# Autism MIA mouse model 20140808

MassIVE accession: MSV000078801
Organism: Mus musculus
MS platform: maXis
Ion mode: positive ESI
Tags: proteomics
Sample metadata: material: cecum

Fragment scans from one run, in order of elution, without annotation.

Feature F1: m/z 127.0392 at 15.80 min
strong (>30%): 108.073 110.057 116.846 116.925 127.039
medium (5-30%): 87.864

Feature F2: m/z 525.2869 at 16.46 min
strong (>30%): 525.291
medium (5-30%): 104.968 140.067 159.079 184.068 190.048 213.122 288.215 323.164 348.125 355.183 424.165 514.726 523.332

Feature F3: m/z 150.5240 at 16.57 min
strong (>30%): 63.997 105.054 107.079 108.020 116.934 117.059 124.987 130.008 144.019 148.016

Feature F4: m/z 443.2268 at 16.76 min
strong (>30%): 223.081 267.100 441.218 441.284 443.233
medium (5-30%): 114.113 141.079 175.095 176.111 201.109 225.096 331.014 393.887 441.717

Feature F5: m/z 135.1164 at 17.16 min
strong (>30%): 78.925 93.068 119.061 135.114

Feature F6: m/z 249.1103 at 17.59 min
strong (>30%): 249.110
medium (5-30%): 144.923 147.046 163.122 169.101 181.089 184.007 184.037 193.069 219.094 225.029 226.134 229.067 229.119

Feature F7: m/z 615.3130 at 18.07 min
strong (>30%): 202.085 365.146 615.316
medium (5-30%): 190.089 313.150 344.170 366.156 397.023 490.232 491.239 492.245 612.231 613.153 613.309

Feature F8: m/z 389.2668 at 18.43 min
strong (>30%): 130.099 163.056 169.112 171.072 181.048 205.075 253.195 329.129 349.119 353.436 371.260 372.272 373.380 389.263

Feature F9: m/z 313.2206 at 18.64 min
strong (>30%): 197.048 204.107 222.059 230.152 243.089 244.058 250.024 258.899 259.043 282.898 290.142 294.918 299.675 311.152

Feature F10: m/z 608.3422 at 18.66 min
strong (>30%): 166.089 291.176 305.184 311.160 358.173 359.184 412.252 466.235 483.256 527.280 608.347
medium (5-30%): 411.242 467.178 587.244

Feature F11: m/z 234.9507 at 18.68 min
strong (>30%): 103.044 107.042 134.054 136.861 159.034 166.089 171.042 176.007 189.022 195.110 198.937 202.033 216.933 234.953

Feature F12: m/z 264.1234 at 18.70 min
strong (>30%): 119.049 138.043 164.027 179.032 181.036 183.067 185.984 188.979 194.951 205.054 231.028 237.073 241.193 248.075

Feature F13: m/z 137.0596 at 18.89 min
strong (>30%): 83.906 106.962 116.936 122.031 133.984 134.949 137.061
medium (5-30%): 117.110 118.094 133.151 135.096

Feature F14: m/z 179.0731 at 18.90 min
strong (>30%): 109.948 122.944 125.021 132.058 134.946 137.059 144.053 158.971 161.059 161.986 165.035 168.032 168.050 176.992

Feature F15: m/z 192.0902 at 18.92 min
strong (>30%): 75.898 125.006 147.962 152.950 157.039 157.079 158.035 159.054 163.077 165.076 168.069 180.109 181.100 186.096

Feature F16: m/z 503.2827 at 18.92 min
strong (>30%): 195.116 244.062 263.109 274.037 291.088 307.781 328.088 331.079 358.102 370.145 388.077 410.283 501.242 501.282

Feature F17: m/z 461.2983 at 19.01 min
strong (>30%): 152.058 171.116 180.117 184.134 216.111 248.047 366.297 380.079 402.194 406.155 415.222 435.002 449.227 461.295

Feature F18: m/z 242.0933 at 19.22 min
strong (>30%): 108.055 121.062 126.054 184.955 187.029 187.086 187.936 210.042 220.061 221.046 223.027 223.123 232.111 242.093

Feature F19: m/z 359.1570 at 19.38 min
strong (>30%): 204.064 287.117 297.029 357.255 359.161
medium (5-30%): 112.058 188.073 193.126 194.081 272.153 278.926 321.005 321.059 325.147

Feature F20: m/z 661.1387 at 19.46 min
strong (>30%): 243.102 296.123 333.207 361.144 423.415 465.156 468.095 506.682 558.959 615.103 644.198 646.236 658.232 661.142

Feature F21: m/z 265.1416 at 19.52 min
strong (>30%): 120.079 161.071 168.081 180.946 184.093 186.114 204.088 205.095 220.093 230.123 242.055 248.028 252.037 265.143

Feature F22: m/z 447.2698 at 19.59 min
strong (>30%): 405.111 447.273
medium (5-30%): 182.089 218.110 302.045 345.204 351.223 360.148 391.075 394.476 399.738 432.932 439.723 445.260

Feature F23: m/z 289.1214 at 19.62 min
strong (>30%): 94.919 137.031 187.059 242.052 244.070 255.220 258.905 259.084 260.148 267.011 271.135 273.225 276.104 287.194

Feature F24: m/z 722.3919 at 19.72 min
strong (>30%): 167.144 181.047 215.162 248.066 317.302 352.326 355.161 482.901 510.353 538.221 575.296 590.548 604.566 718.755

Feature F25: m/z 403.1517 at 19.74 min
strong (>30%): 143.085 148.037 151.081 167.010 175.115 202.124 206.106 296.801 315.139 328.027 347.131 366.388 380.091 380.851

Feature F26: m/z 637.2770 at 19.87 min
strong (>30%): 116.013 213.035 340.153 373.015 439.272 441.164 468.214 535.861 554.207 592.249 611.356 622.161 622.294 637.271

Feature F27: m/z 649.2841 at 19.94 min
strong (>30%): 180.099 224.066 255.162 297.215 343.145 441.441 477.176 484.256 497.720 535.281 541.241 556.793 616.874 649.285

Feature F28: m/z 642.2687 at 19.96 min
strong (>30%): 181.046 207.067 209.078 221.097 247.093 304.209 327.155 331.178 337.135 479.761 480.096 491.160 534.510 640.338

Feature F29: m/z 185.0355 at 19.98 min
strong (>30%): 142.983
medium (5-30%): 88.950 115.969 116.024 119.046 124.974 143.997 150.062 157.004 163.122 165.086 166.966 174.977 183.024

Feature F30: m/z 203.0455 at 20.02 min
strong (>30%): 158.020 162.032 173.038 176.032 184.969 185.036 194.043 203.046
medium (5-30%): 107.045 146.079 160.038 161.044 163.033 189.045

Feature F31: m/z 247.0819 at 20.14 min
strong (>30%): 153.065 155.020 162.019 162.072 165.062 171.044 179.091 183.072 206.069 210.137 216.041 222.041 237.030 242.083

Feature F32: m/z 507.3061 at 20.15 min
strong (>30%): 182.003 264.114 364.124 375.084 391.137 396.073 417.125 418.177 472.873 474.721 477.207 489.295 490.299 505.303

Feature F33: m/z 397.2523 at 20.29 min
strong (>30%): 114.109 210.065 211.096 255.099 266.271 299.087 329.656 336.117 336.887 359.880 372.090 377.908 394.278 395.236

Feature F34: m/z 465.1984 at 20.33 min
strong (>30%): 465.201
medium (5-30%): 93.070 145.100 147.117 209.135 253.194 291.105 398.474 434.198 435.239 447.308 462.271 463.226 463.298

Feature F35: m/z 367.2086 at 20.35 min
strong (>30%): 367.209
medium (5-30%): 121.103 149.099 149.130 166.064 171.116 206.081 229.107 270.153 290.047 294.116 295.334 309.105 350.116

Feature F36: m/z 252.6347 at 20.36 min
strong (>30%): 198.932 234.950
medium (5-30%): 136.088 152.002 173.056 182.089 185.036 188.100 200.928 213.066 214.119 220.873 223.187 250.935

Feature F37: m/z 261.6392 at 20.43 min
strong (>30%): 130.021 133.990 157.025 171.103 172.085 191.054 195.042 225.110 230.129 238.014 244.934 253.115 259.115 260.084

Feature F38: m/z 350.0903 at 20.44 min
strong (>30%): 267.104 271.061 295.094 350.091
medium (5-30%): 249.092 259.120 269.041 281.078 285.116 313.214 317.133 325.076 333.012 343.089

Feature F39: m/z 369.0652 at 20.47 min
strong (>30%): 145.105 205.052 231.027 236.079 240.108 317.148 317.216 322.218 322.668 328.880 349.204 367.128 367.210 369.069

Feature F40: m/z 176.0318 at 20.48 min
strong (>30%): 91.055 116.926 122.856 123.985 131.055 132.059 135.974 136.938 138.954 152.943 152.977 156.971 162.083 163.962

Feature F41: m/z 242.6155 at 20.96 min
strong (>30%): 95.087 109.104 156.011 159.115 174.060 176.057 182.940 192.143 193.112 194.081 199.090 211.089 222.112 237.020

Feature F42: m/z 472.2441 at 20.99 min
strong (>30%): 129.066 168.069 175.150 180.105 195.919 199.096 305.121 360.173 373.186 441.187 443.261 464.033 470.216 470.250

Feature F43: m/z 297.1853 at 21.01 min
strong (>30%): 107.067 117.072 122.015 173.206 193.956 194.039 224.959 226.121 227.008 229.089 268.134 272.124 287.145 288.154

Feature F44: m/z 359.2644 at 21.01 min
strong (>30%): 151.174 154.063 177.098 215.008 216.123 219.065 237.087 281.091 289.857 310.133 315.171 319.098 333.036 357.220

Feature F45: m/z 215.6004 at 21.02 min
strong (>30%): 70.012 117.074 146.038 148.053 164.933 179.062 194.040 194.114 195.113 203.047 212.046
medium (5-30%): 197.051 203.002 209.135

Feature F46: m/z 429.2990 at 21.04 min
strong (>30%): 95.086 228.169 238.152 276.775 284.044 287.192 293.212 315.044 325.151 335.082 335.377 397.066 427.278 429.293

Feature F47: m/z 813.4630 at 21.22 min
strong (>30%): 102.063 104.104 142.938 164.112 288.211 355.127 398.217 414.198 421.355 429.142 457.359 463.180 562.656 726.217

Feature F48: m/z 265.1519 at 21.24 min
strong (>30%): 84.092 150.074 157.120 181.076 187.073 197.084 203.055 213.079 215.915 216.937 234.078 235.997 236.115 243.085

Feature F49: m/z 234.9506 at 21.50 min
strong (>30%): 108.998 157.082 158.930 172.070 180.088 194.095 199.108 203.081 210.112 214.099 215.119 216.939 223.113 234.950

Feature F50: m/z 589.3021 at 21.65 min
strong (>30%): 173.094 177.170 206.120 231.113 301.151 346.199 402.789 427.219 451.180 464.213 466.215 564.247 587.305 589.304

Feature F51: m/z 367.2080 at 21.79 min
strong (>30%): 117.076 159.118 175.084 187.100 233.154 248.128 268.152 289.024 293.095 302.168 309.159 356.179 365.151 367.208

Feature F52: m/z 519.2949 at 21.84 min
strong (>30%): 148.003 231.194 263.055 337.240 340.681 448.286 479.885 481.141 486.214 491.172 500.879 501.275 517.197 517.304

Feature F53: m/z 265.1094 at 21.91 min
strong (>30%): 159.109 167.047 176.086 180.042 195.057 217.121 218.941 221.120 225.104 226.122 245.934 254.160 255.114 263.124

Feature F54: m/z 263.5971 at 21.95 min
strong (>30%): 156.066 166.063 169.021 175.100 177.095 178.049 180.077 183.083 189.099 193.054 211.202 243.099 248.119 257.110

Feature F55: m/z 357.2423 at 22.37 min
strong (>30%): 174.055 208.136 219.073 233.042 241.143 245.193 269.150 281.130 308.933 316.153 328.144 336.106 341.249 341.321

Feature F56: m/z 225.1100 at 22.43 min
strong (>30%): 133.068 158.991 163.041 166.954 166.987 174.984 186.972 191.026 195.055 204.064 204.176 207.084 209.043 213.064

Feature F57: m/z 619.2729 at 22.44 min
strong (>30%): 130.085 148.085 277.053 288.083 289.148 290.135 347.661 461.194 477.228 491.715 507.098 512.733 523.392 575.291

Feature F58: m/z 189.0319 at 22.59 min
strong (>30%): 100.937 108.898 118.936 125.043 134.941 140.969 144.985 151.096 158.979 163.949 171.086 174.022 180.026 187.073

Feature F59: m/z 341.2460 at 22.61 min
strong (>30%): 107.088 163.092 175.164 178.081 210.123 214.087 234.944 258.129 269.941 274.129 288.151 289.063 317.261 341.248

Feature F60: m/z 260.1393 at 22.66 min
strong (>30%): 95.089 126.015 159.116 210.118 222.053 222.946 224.123 226.924 231.128 234.043 240.129 241.122 241.144 260.142
